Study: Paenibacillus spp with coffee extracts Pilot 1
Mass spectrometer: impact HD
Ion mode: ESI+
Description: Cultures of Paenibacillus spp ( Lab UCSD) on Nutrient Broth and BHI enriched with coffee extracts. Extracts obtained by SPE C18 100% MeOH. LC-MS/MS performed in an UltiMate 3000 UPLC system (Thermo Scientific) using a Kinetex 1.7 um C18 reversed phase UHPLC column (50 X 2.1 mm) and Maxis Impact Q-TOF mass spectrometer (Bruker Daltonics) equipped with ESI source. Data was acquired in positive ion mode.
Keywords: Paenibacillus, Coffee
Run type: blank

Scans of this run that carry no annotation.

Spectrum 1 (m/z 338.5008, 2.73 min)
(110.035,100%) | (244.146,50%) | (292.969,50%) | (129.069,32%) | (147.082,28%) | (266.143,23%) | (84.040,22%) | (120.047,19%) | (98.938,19%) | (274.957,18%) | (116.951,18%) | (217.110,18%) | (70.020,16%) | (148.980,15%) | (184.082,15%) | (256.948,15%) | (195.063,14%) | (231.102,14%) | (331.106,13%) | (156.048,12%) | (289.091,11%) | (155.057,10%) | (332.106,10%) | (111.036,10%) | (221.114,10%) | (197.103,9%) | (245.150,9%) | (310.979,9%) | (313.085,9%) | (130.053,8%) | (270.960,8%) | (99.052,8%) | (161.076,8%) | (134.966,8%) | (86.055,8%) | (152.978,8%)

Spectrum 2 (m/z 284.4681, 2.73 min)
(110.035,100%) | (156.048,41%) | (211.096,34%) | (235.098,31%) | (228.123,18%) | (169.070,14%) | (231.108,13%) | (166.033,12%) | (98.938,11%) | (70.021,10%) | (249.082,10%) | (207.104,10%) | (84.039,10%) | (130.969,9%) | (112.051,9%) | (155.057,8%) | (268.958,7%) | (162.075,7%) | (253.113,7%) | (141.072,7%) | (157.053,6%) | (153.013,6%) | (148.978,5%) | (166.995,5%) | (152.039,5%) | (190.999,5%) | (217.083,5%) | (138.036,5%) | (191.109,5%) | (115.051,5%) | (195.088,5%) | (197.104,5%) | (109.028,5%) | (93.008,5%) | (195.062,4%) | (232.107,4%)

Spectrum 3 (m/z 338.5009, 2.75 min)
(110.036,100%) | (292.970,55%) | (244.145,43%) | (129.069,42%) | (147.083,32%) | (130.054,29%) | (70.021,27%) | (266.145,21%) | (84.041,20%) | (217.112,19%) | (195.063,17%) | (98.937,14%) | (226.132,14%) | (231.105,13%) | (161.078,13%) | (156.047,13%) | (274.957,13%) | (116.951,13%) | (256.945,12%) | (331.105,12%) | (270.963,12%) | (134.963,12%) | (120.046,11%) | (289.092,11%) | (240.114,11%) | (249.116,10%) | (184.082,10%) | (155.055,9%) | (115.050,9%) | (168.085,8%) | (182.085,8%) | (313.171,8%) | (248.126,8%) | (274.134,8%) | (139.091,8%) | (245.155,8%)

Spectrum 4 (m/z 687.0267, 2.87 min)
(622.031,100%) | (148.982,35%) | (602.025,28%) | (623.031,19%) | (166.993,15%) | (130.969,15%) | (120.048,11%) | (603.023,11%) | (377.006,9%) | (129.069,8%) | (345.130,8%) | (677.991,7%) | (386.021,7%) | (540.010,7%) | (641.000,6%) | (143.051,6%) | (528.279,6%) | (271.078,6%) | (675.841,6%)

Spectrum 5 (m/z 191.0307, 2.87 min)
(169.008,100%) | (150.994,57%) | (167.028,24%) | (132.981,21%) | (149.015,17%) | (138.035,16%) | (170.008,15%) | (73.004,6%) | (151.994,6%) | (110.034,5%) | (171.006,4%) | (168.031,4%) | (114.967,4%)

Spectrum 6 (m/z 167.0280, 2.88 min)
(150.995,100%) | (120.046,72%) | (70.021,57%) | (132.982,54%) | (103.017,54%) | (98.022,43%) | (139.090,28%) | (91.015,24%) | (123.060,20%) | (133.979,17%) | (134.028,16%) | (125.954,14%) | (124.052,13%) | (121.041,13%) | (95.012,12%) | (151.994,12%) | (96.042,11%) | (81.005,11%) | (123.036,11%) | (114.968,11%) | (149.051,10%) | (94.026,10%) | (108.017,10%) | (109.038,10%) | (125.001,10%) | (83.029,10%) | (93.031,10%) | (152.990,10%) | (165.111,10%) | (73.003,9%) | (142.032,9%) | (145.981,9%) | (109.018,9%) | (134.973,9%) | (167.025,9%) | (124.028,8%)

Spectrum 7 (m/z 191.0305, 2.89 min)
(169.008,100%) | (150.994,50%) | (132.981,22%) | (167.029,21%) | (138.034,18%) | (170.008,15%) | (110.034,9%) | (151.995,8%) | (149.016,6%) | (171.006,5%) | (133.981,5%) | (152.990,5%) | (98.937,5%) | (148.984,4%) | (98.022,3%) | (150.941,3%) | (92.999,3%) | (73.003,3%) | (116.950,3%) | (130.969,3%)

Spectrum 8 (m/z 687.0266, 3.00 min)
(622.027,100%) | (148.982,38%) | (130.967,36%) | (669.376,34%) | (166.997,34%) | (602.016,31%) | (623.030,29%) | (86.055,19%) | (229.135,19%) | (377.007,19%) | (155.053,18%) | (345.124,18%) | (171.047,15%) | (271.045,12%) | (129.069,11%) | (120.047,11%) | (457.180,11%) | (245.110,11%) | (538.267,9%) | (331.106,9%) | (145.029,9%) | (127.051,9%)

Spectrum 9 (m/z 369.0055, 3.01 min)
(345.121,100%) | (98.937,87%) | (303.069,56%) | (116.951,51%) | (110.035,48%) | (327.108,46%) | (285.059,40%) | (134.963,37%) | (346.124,27%) | (297.976,27%) | (156.049,23%) | (195.063,22%) | (303.110,19%) | (305.020,18%) | (309.092,18%) | (305.085,17%) | (215.000,15%) | (247.909,14%) | (152.976,14%) | (287.063,14%) | (289.092,14%) | (317.979,14%) | (84.004,13%) | (306.988,12%)

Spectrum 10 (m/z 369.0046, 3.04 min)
(345.121,100%) | (98.937,73%) | (327.110,55%) | (116.951,45%) | (110.035,37%) | (303.071,33%) | (303.109,30%) | (285.097,22%) | (267.047,18%) | (297.976,18%) | (152.976,17%) | (285.059,17%) | (329.065,16%) | (129.071,16%) | (195.005,14%) | (367.164,13%) | (231.106,13%) | (84.041,13%) | (346.126,13%) | (307.979,12%) | (309.102,12%) | (86.056,12%) | (344.088,11%) | (70.021,10%) | (120.045,10%)

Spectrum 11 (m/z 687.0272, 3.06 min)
(622.027,100%) | (602.022,31%) | (148.981,19%) | (166.995,16%) | (623.029,13%) | (377.006,11%) | (428.207,11%) | (129.069,8%) | (130.968,8%) | (136.043,7%) | (331.152,6%) | (372.171,6%) | (70.018,6%) | (301.135,6%) | (540.023,6%) | (226.135,6%) | (155.052,6%) | (183.126,6%) | (374.225,6%) | (319.097,5%) | (488.267,5%) | (227.079,5%)

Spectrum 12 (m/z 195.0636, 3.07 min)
(138.035,100%) | (110.035,29%) | (195.063,25%) | (123.009,18%) | (139.038,8%) | (83.019,7%) | (154.044,5%) | (109.004,4%) | (98.022,3%) | (70.021,3%)

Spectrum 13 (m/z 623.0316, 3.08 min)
(623.032,100%) | (540.003,92%) | (477.985,35%) | (558.015,31%) | (393.962,21%) | (475.989,20%) | (455.982,18%) | (413.969,13%) | (415.965,13%) | (541.006,10%) | (331.941,10%) | (351.949,8%) | (289.928,6%) | (457.977,5%) | (353.944,5%) | (373.954,4%) | (395.958,4%) | (287.933,4%) | (290.912,4%) | (291.923,4%) | (269.920,4%)

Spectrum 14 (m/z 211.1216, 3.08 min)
(154.045,100%) | (138.096,87%) | (211.122,74%) | (70.021,58%) | (98.023,58%) | (110.034,37%) | (114.056,33%) | (183.123,29%) | (86.055,29%) | (153.037,27%) | (155.125,18%) | (139.099,15%) | (72.001,11%) | (155.048,10%) | (127.055,9%) | (98.940,7%) | (111.992,7%) | (184.125,7%) | (109.041,7%) | (156.047,6%) | (99.025,6%) | (83.020,5%) | (125.038,5%) | (194.094,5%) | (166.093,5%) | (96.044,5%) | (137.041,5%) | (165.109,4%) | (132.931,4%) | (98.058,4%)

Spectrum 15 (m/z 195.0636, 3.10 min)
(138.035,100%) | (110.035,28%) | (195.063,23%) | (123.009,16%) | (139.038,9%) | (83.019,7%) | (109.004,5%) | (154.044,4%)

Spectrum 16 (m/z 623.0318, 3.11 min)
(623.031,100%) | (540.004,88%) | (477.985,35%) | (558.015,30%) | (475.989,21%) | (393.962,21%) | (455.982,18%) | (413.970,13%) | (415.965,13%) | (331.941,12%) | (541.007,11%) | (351.949,8%) | (289.928,6%) | (457.978,6%) | (353.945,5%) | (287.931,4%) | (269.920,4%) | (291.923,4%) | (329.946,4%) | (478.982,4%) | (373.956,4%) | (290.913,4%) | (395.958,4%) | (125.958,4%)

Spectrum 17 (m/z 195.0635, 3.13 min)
(138.035,100%) | (110.035,28%) | (195.064,24%) | (123.009,16%) | (139.038,8%) | (83.020,7%) | (154.045,5%) | (109.003,4%)

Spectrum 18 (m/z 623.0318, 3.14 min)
(623.031,100%) | (540.003,92%) | (477.984,35%) | (558.014,30%) | (393.962,22%) | (475.989,21%) | (455.982,19%) | (413.969,14%) | (415.965,13%) | (331.941,13%) | (541.005,11%) | (351.949,8%) | (289.928,7%) | (457.977,6%) | (353.946,4%) | (373.955,4%) | (269.919,4%) | (395.957,4%) | (329.945,4%) | (287.932,4%) | (290.913,4%) | (478.981,4%) | (291.924,4%) | (559.018,4%) | (125.958,3%)

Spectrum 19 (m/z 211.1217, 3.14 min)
(154.044,100%) | (138.096,79%) | (211.122,77%) | (98.023,57%) | (70.021,56%) | (114.056,40%) | (183.123,31%) | (110.034,30%) | (153.038,21%) | (155.125,20%) | (86.057,11%) | (72.001,10%) | (155.050,9%) | (83.019,8%) | (111.991,8%) | (68.006,7%) | (127.056,7%) | (148.986,7%) | (126.046,6%) | (152.041,6%) | (139.102,6%) | (156.046,5%) | (194.092,5%) | (134.029,5%) | (156.132,5%) | (169.067,4%) | (166.100,4%) | (184.128,4%) | (150.937,4%) | (125.036,4%) | (138.033,4%) | (132.925,3%) | (130.969,3%) | (149.909,3%)

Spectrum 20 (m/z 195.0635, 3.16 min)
(138.035,100%) | (110.035,28%) | (195.063,26%) | (123.009,16%) | (139.037,10%) | (83.019,8%) | (109.003,6%) | (154.045,5%) | (70.021,4%)

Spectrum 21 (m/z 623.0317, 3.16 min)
(623.031,100%) | (540.003,89%) | (477.984,34%) | (558.014,29%) | (393.962,21%) | (475.989,20%) | (455.981,18%) | (415.965,13%) | (413.969,12%) | (331.941,11%) | (541.007,10%) | (351.948,7%) | (457.976,7%) | (289.928,6%) | (353.944,4%) | (287.933,4%) | (395.958,4%) | (478.984,4%) | (373.955,4%) | (333.938,4%) | (329.946,4%)

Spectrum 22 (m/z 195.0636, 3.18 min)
(138.035,100%) | (110.035,28%) | (195.063,26%) | (123.009,16%) | (139.038,9%) | (83.019,7%) | (154.044,5%) | (109.004,5%)

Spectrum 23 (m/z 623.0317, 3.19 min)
(623.031,100%) | (540.003,92%) | (477.984,36%) | (558.014,30%) | (393.962,23%) | (475.989,22%) | (455.981,18%) | (413.969,13%) | (415.965,13%) | (331.941,11%) | (541.005,10%) | (351.949,8%) | (289.928,7%) | (457.978,6%) | (353.945,5%) | (333.937,4%) | (478.982,4%) | (373.954,4%) | (395.957,4%) | (290.913,4%) | (287.932,4%) | (125.958,4%)

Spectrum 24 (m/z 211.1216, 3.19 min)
(154.044,100%) | (138.096,80%) | (98.022,68%) | (211.121,67%) | (70.021,63%) | (183.123,40%) | (114.056,36%) | (110.034,21%) | (86.055,19%) | (155.125,19%) | (153.038,14%) | (125.037,13%) | (155.049,12%) | (83.019,10%) | (72.000,9%) | (95.021,8%) | (127.052,7%) | (150.938,7%) | (137.041,7%) | (166.093,6%) | (111.991,6%) | (152.042,5%) | (132.982,5%) | (209.104,5%) | (139.097,5%) | (115.061,5%) | (167.127,5%) | (156.048,4%) | (194.092,4%) | (134.026,4%) | (93.004,4%) | (111.043,4%) | (151.026,4%) | (109.038,4%) | (162.072,4%) | (165.110,4%)

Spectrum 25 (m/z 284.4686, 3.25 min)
(110.035,100%) | (211.097,50%) | (156.047,44%) | (235.099,37%) | (228.125,24%) | (84.039,15%) | (166.032,15%) | (207.102,14%) | (70.022,12%) | (253.110,11%) | (169.070,11%) | (138.034,9%) | (98.937,8%) | (268.960,8%) | (112.052,8%) | (93.005,7%) | (195.063,7%) | (212.097,7%) | (231.107,7%) | (166.993,7%) | (157.050,7%) | (143.051,6%) | (262.967,6%) | (111.040,6%) | (176.089,5%) | (170.986,5%) | (236.103,5%) | (136.977,4%) | (197.104,4%) | (209.115,4%) | (152.042,4%) | (261.057,4%) | (151.057,4%) | (185.079,4%) | (162.072,4%) | (266.159,4%)

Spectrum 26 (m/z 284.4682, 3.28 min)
(110.035,100%) | (156.049,41%) | (211.097,38%) | (235.097,27%) | (228.124,25%) | (152.042,10%) | (231.103,9%) | (70.021,9%) | (148.983,9%) | (162.074,9%) | (169.070,9%) | (185.077,9%) | (170.985,9%) | (98.937,8%) | (115.052,7%) | (83.019,7%) | (253.114,7%) | (207.102,6%) | (84.040,6%) | (130.969,6%) | (112.052,6%) | (141.072,5%) | (166.033,5%) | (86.054,5%) | (129.071,5%) | (232.103,4%) | (176.090,4%) | (190.070,4%) | (139.041,4%) | (217.090,4%) | (138.032,4%) | (236.102,4%) | (120.049,4%) | (175.094,4%) | (130.032,4%) | (254.109,4%)

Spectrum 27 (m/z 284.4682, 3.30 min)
(110.035,100%) | (211.096,56%) | (156.048,52%) | (235.099,29%) | (70.022,20%) | (98.938,19%) | (228.125,17%) | (217.089,16%) | (207.101,13%) | (185.079,12%) | (148.983,10%) | (115.053,10%) | (231.102,10%) | (112.051,9%) | (169.071,9%) | (152.044,8%) | (162.073,7%) | (232.103,7%) | (268.957,7%) | (253.109,7%) | (129.069,7%) | (111.037,7%) | (212.100,7%) | (212.128,7%) | (236.100,6%) | (138.036,6%) | (139.042,6%) | (176.092,5%) | (166.065,5%) | (270.965,5%) | (219.102,5%) | (122.035,5%) | (166.030,5%) | (205.015,5%) | (227.148,5%) | (141.074,5%)

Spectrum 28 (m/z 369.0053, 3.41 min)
(345.122,100%) | (98.939,70%) | (116.951,65%) | (303.069,38%) | (297.976,34%) | (327.113,34%) | (134.965,32%) | (120.046,26%) | (307.980,24%) | (270.960,15%) | (303.109,15%) | (306.984,15%) | (285.059,14%) | (346.124,14%) | (305.087,14%) | (329.064,14%) | (309.159,14%) | (305.018,13%) | (309.104,13%) | (331.943,13%) | (84.040,13%) | (129.072,12%)

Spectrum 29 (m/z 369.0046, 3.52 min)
(345.123,100%) | (98.937,96%) | (327.110,58%) | (116.952,49%) | (129.069,43%) | (155.050,38%) | (110.033,36%) | (134.964,36%) | (297.974,34%) | (303.110,34%) | (303.072,33%) | (270.953,31%) | (306.977,27%) | (152.980,25%) | (307.979,24%) | (194.051,23%) | (305.021,23%) | (120.046,22%) | (285.096,21%) | (195.061,21%) | (307.138,21%) | (346.126,21%) | (247.908,20%)

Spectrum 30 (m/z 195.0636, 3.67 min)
(138.035,100%) | (195.063,25%) | (110.035,25%) | (123.009,17%) | (83.019,8%) | (139.037,7%) | (109.004,4%) | (154.045,3%)

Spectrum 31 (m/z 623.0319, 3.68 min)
(623.031,100%) | (540.003,89%) | (477.984,34%) | (558.014,32%) | (393.963,21%) | (475.988,21%) | (455.981,19%) | (413.969,14%) | (415.965,14%) | (331.941,11%) | (541.005,11%) | (351.949,8%) | (289.928,6%) | (457.978,6%) | (395.959,4%) | (269.921,4%) | (373.954,4%) | (291.923,4%) | (287.932,4%) | (353.945,4%) | (333.937,4%) | (478.980,4%) | (329.946,3%) | (559.017,3%)

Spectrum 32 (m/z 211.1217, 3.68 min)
(154.044,100%) | (138.096,93%) | (70.021,84%) | (98.022,74%) | (211.122,71%) | (114.057,40%) | (86.056,37%) | (110.036,31%) | (183.123,27%) | (155.050,19%) | (153.035,14%) | (72.001,13%) | (155.127,13%) | (166.094,11%) | (127.053,9%) | (134.027,7%) | (125.038,6%) | (195.098,6%) | (150.098,6%) | (126.043,5%) | (72.036,5%) | (185.044,5%) | (124.061,5%) | (165.110,5%) | (132.928,5%) | (151.041,5%) | (137.035,5%) | (71.024,4%) | (126.092,4%) | (163.951,4%) | (124.043,4%) | (194.092,4%)

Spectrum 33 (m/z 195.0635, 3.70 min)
(138.035,100%) | (110.035,28%) | (195.063,26%) | (123.009,18%) | (139.038,9%) | (83.019,8%) | (109.003,5%)

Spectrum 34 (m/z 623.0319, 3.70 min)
(623.031,100%) | (540.004,90%) | (477.984,35%) | (558.014,30%) | (393.962,22%) | (475.989,20%) | (455.981,17%) | (413.969,13%) | (415.965,12%) | (541.005,10%) | (331.942,10%) | (351.949,8%) | (289.928,6%) | (457.978,6%) | (478.984,4%) | (290.911,4%) | (373.956,4%) | (287.932,4%) | (329.946,4%) | (353.944,4%) | (559.018,4%) | (269.921,4%) | (291.924,4%) | (395.958,3%)

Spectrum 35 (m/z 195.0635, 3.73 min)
(138.035,100%) | (110.035,26%) | (195.063,23%) | (123.009,16%) | (139.038,9%) | (83.019,8%) | (109.003,4%) | (154.045,4%) | (98.022,3%)

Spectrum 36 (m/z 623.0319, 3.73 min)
(623.031,100%) | (540.003,90%) | (477.984,34%) | (558.014,29%) | (475.988,21%) | (393.962,20%) | (455.981,18%) | (415.965,13%) | (413.969,12%) | (331.941,10%) | (541.006,10%) | (351.949,9%) | (289.928,6%) | (457.976,6%) | (353.944,4%) | (395.957,4%) | (478.981,4%) | (287.932,4%) | (290.912,4%) | (333.936,4%)

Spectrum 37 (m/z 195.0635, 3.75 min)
(138.035,100%) | (195.063,27%) | (110.035,26%) | (123.009,18%) | (139.038,9%) | (83.019,8%) | (109.003,5%) | (154.044,4%)

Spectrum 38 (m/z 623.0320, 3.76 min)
(623.031,100%) | (540.004,92%) | (477.984,38%) | (558.015,30%) | (393.962,22%) | (475.988,21%) | (455.981,20%) | (413.970,13%) | (415.965,13%) | (331.942,12%) | (541.006,10%) | (351.949,8%) | (457.980,6%) | (289.928,5%) | (287.932,4%) | (395.957,4%) | (291.924,4%) | (269.920,4%) | (353.945,4%) | (125.958,4%) | (311.933,4%) | (329.946,4%) | (478.983,4%) | (290.914,4%) | (333.937,4%) | (373.955,3%) | (559.018,3%)

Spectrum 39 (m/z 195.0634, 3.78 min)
(138.035,100%) | (110.035,30%) | (195.063,28%) | (123.009,17%) | (139.038,9%) | (83.019,7%) | (109.004,5%) | (154.044,3%)

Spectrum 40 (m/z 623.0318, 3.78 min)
(623.031,100%) | (540.003,93%) | (477.984,38%) | (558.014,31%) | (393.961,24%) | (475.988,22%) | (455.982,20%) | (415.964,14%) | (413.969,13%) | (331.942,12%) | (541.005,11%) | (351.948,8%) | (289.927,8%) | (457.976,5%) | (287.931,4%) | (353.945,4%) | (395.958,4%) | (478.983,4%) | (290.912,4%) | (373.953,4%) | (333.937,4%) | (125.958,4%) | (311.933,4%)
